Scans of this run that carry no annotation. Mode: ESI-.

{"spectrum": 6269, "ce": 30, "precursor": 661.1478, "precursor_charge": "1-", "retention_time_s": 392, "mz": [587.4376,529.1813,511.1709,255.2350,241.2184,181.0577,152.9966], "I": [13.9,35.0,100.0,59.0,42.8,13.0,14.0]}

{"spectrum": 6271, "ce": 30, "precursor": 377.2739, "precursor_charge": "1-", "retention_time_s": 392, "mz": [295.0676,221.5735,133.5943,117.4026,74.1817,68.0462], "I": [88.2,84.2,100.0,93.1,90.6,98.9]}

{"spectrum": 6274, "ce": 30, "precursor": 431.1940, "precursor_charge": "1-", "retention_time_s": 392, "mz": [431.1948,413.1853,341.0753,299.0321,196.1487,178.9121,177.9042,169.0355,167.8685,162.9168,151.9998,100.9342,70.9106,59.0539], "I": [100.0,16.9,7.3,4.9,4.6,19.3,8.9,6.5,4.3,12.1,4.7,6.1,4.5,4.0]}

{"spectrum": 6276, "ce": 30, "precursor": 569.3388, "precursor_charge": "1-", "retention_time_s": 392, "mz": [523.3326,505.3231,392.2376,391.2353], "I": [4.9,3.3,13.6,100.0]}

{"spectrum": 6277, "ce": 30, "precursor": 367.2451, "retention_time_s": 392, "mz": [350.8133,149.1761,86.8716], "I": [85.4,86.9,100.0]}

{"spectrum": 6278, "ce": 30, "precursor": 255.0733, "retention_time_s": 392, "mz": [183.0335,65.6355,58.0954,57.2411], "I": [79.0,90.4,88.9,100.0]}

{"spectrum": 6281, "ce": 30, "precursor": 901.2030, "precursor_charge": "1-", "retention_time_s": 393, "mz": [715.1647,695.1484,676.1469,675.1377,656.1386,655.1348,638.5454,636.1279,635.1300,616.1259,615.1224,596.1203,595.1157,576.1091,575.1091,556.1161,555.1014,537.3818,536.1019,535.0967,516.0933,515.0897,495.0847,475.0732,455.0690,436.0678,435.0657,415.0523,332.6630,240.1673,142.1017,140.0015,116.9294,112.9862,100.0610], "I": [7.6,43.3,6.9,49.4,6.4,48.9,4.3,7.5,56.7,8.3,77.1,9.1,100.0,9.6,86.8,8.6,81.4,4.1,7.5,66.7,7.1,60.4,37.3,28.1,18.6,5.7,9.4,5.4,4.4,4.1,3.8,3.8,16.1,6.9,4.1]}

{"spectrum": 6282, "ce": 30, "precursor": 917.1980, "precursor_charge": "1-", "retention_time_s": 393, "mz": [712.1411,692.1365,632.1161,631.1130,628.3925,612.1105,526.0767,505.0727,486.0651,445.0469,116.9294], "I": [35.2,28.5,50.7,40.1,30.9,30.5,29.8,30.7,43.1,32.4,100.0]}

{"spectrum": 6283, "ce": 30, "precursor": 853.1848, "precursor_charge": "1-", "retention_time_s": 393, "mz": [795.6422,629.1357,549.1051,509.0955,489.0899,304.2373,303.2343,283.2640,196.8955,168.0436,133.9282,116.9294,106.9123], "I": [100.0,14.0,14.4,13.8,14.1,9.4,88.7,43.0,12.1,30.4,8.6,12.6,8.0]}

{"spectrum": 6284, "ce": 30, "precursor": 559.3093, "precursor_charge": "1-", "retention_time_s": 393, "mz": [538.9510,391.2372,261.2321,257.1745], "I": [79.6,100.0,68.0,68.2]}

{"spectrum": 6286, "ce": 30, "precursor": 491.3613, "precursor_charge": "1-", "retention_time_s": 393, "mz": [434.2663,433.2649], "I": [12.6,100.0]}

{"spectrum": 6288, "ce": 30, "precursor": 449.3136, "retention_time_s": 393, "mz": [393.2012,306.0354,271.0325,270.0352,253.0891,86.0521], "I": [38.9,38.1,100.0,39.4,33.3,31.8]}

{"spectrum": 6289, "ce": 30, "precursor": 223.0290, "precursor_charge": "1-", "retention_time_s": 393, "mz": [223.0292,92.7654,77.8122,65.1471], "I": [100.0,1.6,1.7,2.3]}

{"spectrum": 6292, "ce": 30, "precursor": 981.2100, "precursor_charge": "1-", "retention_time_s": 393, "mz": [756.1545,755.1290,736.1445,735.1326,715.1366,695.1364,691.3968,676.1313,675.1256,656.1223,655.1263,636.1204,635.1145,615.1033,596.0972,595.0983,549.0730,533.7789,279.2337,277.2181,256.2384,255.2347,116.9292,103.0404], "I": [15.4,18.4,18.2,17.0,16.8,16.7,13.0,24.2,19.7,22.4,20.1,17.2,16.1,16.7,16.1,13.6,19.3,12.1,13.4,50.9,12.6,100.0,11.9,16.8]}

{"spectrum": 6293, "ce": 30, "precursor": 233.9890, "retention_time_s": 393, "mz": [233.9890,222.2164,173.7906,134.0730], "I": [100.0,1.3,1.7,1.3]}

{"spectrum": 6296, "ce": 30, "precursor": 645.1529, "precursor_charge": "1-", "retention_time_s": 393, "mz": [627.5226,627.2463,587.1521,513.1740,512.3531,512.1710,511.1693,509.3264,508.3243,479.1115,459.1038,439.0987,425.1939,419.0913,400.0870,399.0827,381.2006,379.0775,359.0715,349.8121,339.0636,319.0565,312.9913,255.2343,253.2198,239.2021,199.1713,152.9964,133.1702,116.9293,78.9595], "I": [100.0,6.2,16.2,39.3,7.2,60.8,23.0,5.3,5.7,31.2,14.5,10.5,4.8,29.4,5.4,50.2,3.8,25.6,16.2,4.0,18.1,7.7,4.3,9.5,4.3,4.1,27.9,13.1,4.8,7.6,6.0]}

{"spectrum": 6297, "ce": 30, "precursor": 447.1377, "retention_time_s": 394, "mz": [393.1978,270.0363,269.0350,74.0869], "I": [74.0,10.6,100.0,4.1]}

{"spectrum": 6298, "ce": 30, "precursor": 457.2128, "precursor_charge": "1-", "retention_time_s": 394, "mz": [411.2470,410.2484,394.1983,393.1924,392.2376,131.9605], "I": [17.5,24.9,12.2,100.0,25.8,3.6]}

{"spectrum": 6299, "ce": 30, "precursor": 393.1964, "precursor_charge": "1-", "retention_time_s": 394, "mz": [393.1968,375.1875,335.1192], "I": [100.0,0.8,0.7]}

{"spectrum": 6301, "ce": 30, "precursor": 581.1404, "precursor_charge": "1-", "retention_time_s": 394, "mz": [535.1392,534.1414,505.3829,375.0822,355.0755,335.0706,280.2352,279.2350,256.2388,255.2343,199.9420,152.9964,129.1131,116.9295,61.9888], "I": [100.0,77.2,23.6,20.4,72.8,18.5,25.5,95.3,19.4,67.1,13.2,76.2,17.8,57.9,30.3]}

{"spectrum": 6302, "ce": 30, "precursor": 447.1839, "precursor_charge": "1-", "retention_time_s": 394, "mz": [409.4168,394.1986,393.1973,270.0371,269.0345,115.8675,79.9239], "I": [3.6,9.8,100.0,8.7,75.1,4.0,3.5]}

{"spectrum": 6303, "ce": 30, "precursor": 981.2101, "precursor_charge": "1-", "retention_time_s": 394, "mz": [756.1611,755.1498,735.1470,715.1374,696.1414,695.1321,676.1301,675.1288,656.1227,655.1223,636.1157,635.1146,616.1083,615.1080,596.0923,595.0980,586.2779,575.0986,569.0798,529.0668,511.0503,509.0597,489.0579,449.0379,380.3855,279.2353,277.2188,256.2374,255.2340,116.9291,103.0406], "I": [15.1,15.2,27.0,11.7,10.8,26.8,27.5,14.3,30.5,23.8,22.1,25.6,27.3,29.2,10.1,16.8,9.7,14.1,11.9,12.3,14.4,12.4,10.7,15.5,9.6,12.9,48.1,17.1,100.0,17.1,10.3]}

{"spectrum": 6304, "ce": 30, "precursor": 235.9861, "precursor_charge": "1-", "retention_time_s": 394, "mz": [235.9861,145.1607,144.1715], "I": [100.0,1.7,1.6]}

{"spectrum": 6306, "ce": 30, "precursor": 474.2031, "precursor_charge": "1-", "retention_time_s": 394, "mz": [456.1642,342.0757,341.0738,61.9886], "I": [5.0,4.5,2.7,100.0]}

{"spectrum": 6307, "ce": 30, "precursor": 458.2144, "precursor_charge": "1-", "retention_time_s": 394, "mz": [411.2490,395.1962,394.1974,393.1927,79.0989], "I": [11.4,21.4,100.0,64.4,5.4]}

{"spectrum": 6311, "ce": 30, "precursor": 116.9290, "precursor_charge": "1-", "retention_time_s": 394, "mz": [116.9290,99.9262], "I": [100.0,2.0]}

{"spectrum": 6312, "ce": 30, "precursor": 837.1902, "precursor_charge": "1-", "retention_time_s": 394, "mz": [786.6814,785.6424,705.2038,651.1395,631.1386,611.1304,591.1237,571.1150,551.1096,531.1013,511.0963,508.3188,502.3601,491.0929,471.0838,451.0765,431.0685,405.0371,391.0549,366.2336,303.1204,283.2641,274.1738,152.9960,148.1876,116.9295], "I": [22.3,13.4,20.6,31.3,62.7,72.1,55.3,72.9,92.0,100.0,85.8,13.2,14.8,67.6,41.3,25.1,26.0,13.6,16.8,13.8,14.5,19.0,15.4,14.2,14.4,15.9]}

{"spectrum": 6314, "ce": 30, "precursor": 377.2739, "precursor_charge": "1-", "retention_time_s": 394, "mz": [333.5778,187.2505,147.7630,127.5676,119.6994,114.9210,110.8096,55.7577], "I": [92.4,96.2,97.7,87.4,100.0,74.0,73.0,73.2]}

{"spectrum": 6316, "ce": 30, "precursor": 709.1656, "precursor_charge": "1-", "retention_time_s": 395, "mz": [691.4537,690.4573,655.3397,651.3442,583.3005,543.1218,541.2562,523.1172,503.1139,483.1037,463.0949,443.0891,423.0848,408.9729,403.0733,394.1965,393.1971,390.9688,389.9697,388.9685,383.0685,363.0629,343.0568,323.0477,281.2480,279.2334,276.8804,275.8808,274.8823,256.2367,255.2347,242.2226,241.2184,154.8169,152.9970,112.9869], "I": [17.0,38.6,19.1,34.5,75.3,21.9,52.2,75.8,18.9,43.9,82.2,100.0,51.6,9.9,49.5,22.2,20.9,27.6,24.6,79.0,50.0,41.8,18.8,12.3,11.6,13.1,11.9,9.2,40.1,9.2,40.4,25.9,46.4,8.8,18.4,9.7]}

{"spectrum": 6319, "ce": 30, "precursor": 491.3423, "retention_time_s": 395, "mz": [434.2646,433.2649], "I": [12.7,100.0]}

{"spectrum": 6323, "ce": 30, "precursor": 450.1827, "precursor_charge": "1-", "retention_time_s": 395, "mz": [414.1894,396.1961,395.1974,394.1976,393.1971,179.8309], "I": [21.4,35.5,76.4,100.0,96.8,18.9]}

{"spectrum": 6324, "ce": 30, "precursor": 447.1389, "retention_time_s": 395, "mz": [394.1967,393.1967,270.0355,269.0347,103.9462], "I": [9.4,100.0,3.3,34.9,2.5]}

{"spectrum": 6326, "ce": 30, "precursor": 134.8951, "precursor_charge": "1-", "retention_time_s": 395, "mz": [134.9397,134.9221,134.9167,134.8952,134.8689], "I": [0.6,0.7,0.7,100.0,2.1]}

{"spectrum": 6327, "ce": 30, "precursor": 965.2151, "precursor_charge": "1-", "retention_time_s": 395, "mz": [906.5729,808.4155,759.1652,740.1570,739.1548,719.1474,699.1411,680.1422,679.1325,659.1285,640.1274,639.1220,620.1335,619.1149,600.1151,599.1087,580.1068,579.1027,559.0967,557.0890,539.0914,520.0908,519.0842,499.0759,479.0724,459.0608,116.9293], "I": [5.6,5.3,17.2,12.0,34.9,43.2,30.8,11.3,57.7,78.4,16.6,100.0,10.1,91.2,15.2,86.2,8.7,81.3,65.0,6.5,36.7,5.3,32.8,14.2,17.0,7.0,6.1]}

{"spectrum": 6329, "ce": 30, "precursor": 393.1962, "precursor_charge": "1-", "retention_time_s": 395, "mz": [376.1870,120.7538,95.4894,72.5722,70.2352,52.7812], "I": [100.0,68.1,51.2,54.3,66.2,50.9]}

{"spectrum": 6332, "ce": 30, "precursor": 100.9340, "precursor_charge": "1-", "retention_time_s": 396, "mz": [100.9341,73.0298,59.0139,42.9486], "I": [100.0,2.4,0.7,0.6]}

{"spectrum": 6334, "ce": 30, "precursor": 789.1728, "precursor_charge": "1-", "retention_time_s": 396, "mz": [724.9806,696.9500,583.1218,431.1902,419.2587,417.2438,357.0372,296.2683,284.2695,283.2649,282.2547,281.2487,279.2344,255.2326,159.8974,152.9969,116.9292], "I": [16.3,15.9,16.7,17.2,28.6,15.0,16.5,22.5,22.4,100.0,22.0,53.0,23.6,21.1,16.6,35.8,56.8]}

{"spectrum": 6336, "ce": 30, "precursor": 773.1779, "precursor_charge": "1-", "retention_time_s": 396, "mz": [642.0063,641.0030,587.1296,567.1219,564.5040,547.1166,546.4940,527.1099,509.2870,508.2781,507.1030,487.0965,467.0899,447.0798,427.0771,407.0669,387.0631,367.0579,309.2817,296.2615,284.2682,283.2650,282.2529,281.2497,279.2348,197.8966,196.8954,178.8852,168.0438,152.9970,134.8955,119.0358,116.9291,113.0242,101.0249,89.0247], "I": [3.0,10.8,9.8,13.3,4.8,7.5,7.7,8.5,3.6,12.8,14.9,14.7,12.8,8.1,8.2,6.1,3.5,2.1,9.1,3.0,5.7,30.8,13.5,100.0,3.9,3.5,26.5,4.1,6.5,2.4,2.3,3.7,13.2,2.4,4.5,5.2]}

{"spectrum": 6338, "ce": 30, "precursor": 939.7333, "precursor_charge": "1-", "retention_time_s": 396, "mz": [646.4670,334.8783,247.2271,116.9298], "I": [87.0,93.0,83.3,100.0]}

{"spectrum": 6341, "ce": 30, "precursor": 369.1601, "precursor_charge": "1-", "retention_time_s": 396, "mz": [323.3343,323.1559,270.8655,209.0672,168.9898,119.8861,109.0870,73.9018], "I": [100.0,77.4,21.7,30.9,66.3,19.4,22.6,20.7]}

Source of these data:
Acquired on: Thermo Orbitrap Exploris 120
Sample: group: thermophile; strain: isolate DR1; material: sterilized milk culture; treatment: thermophilic isolate inoculated, 55 C for 48 hours; method: negative ion mode; chromatography: Reversed phase; ACQUITY UPLC HSS T3 (150 x 2.1mm,1.8um)
Project: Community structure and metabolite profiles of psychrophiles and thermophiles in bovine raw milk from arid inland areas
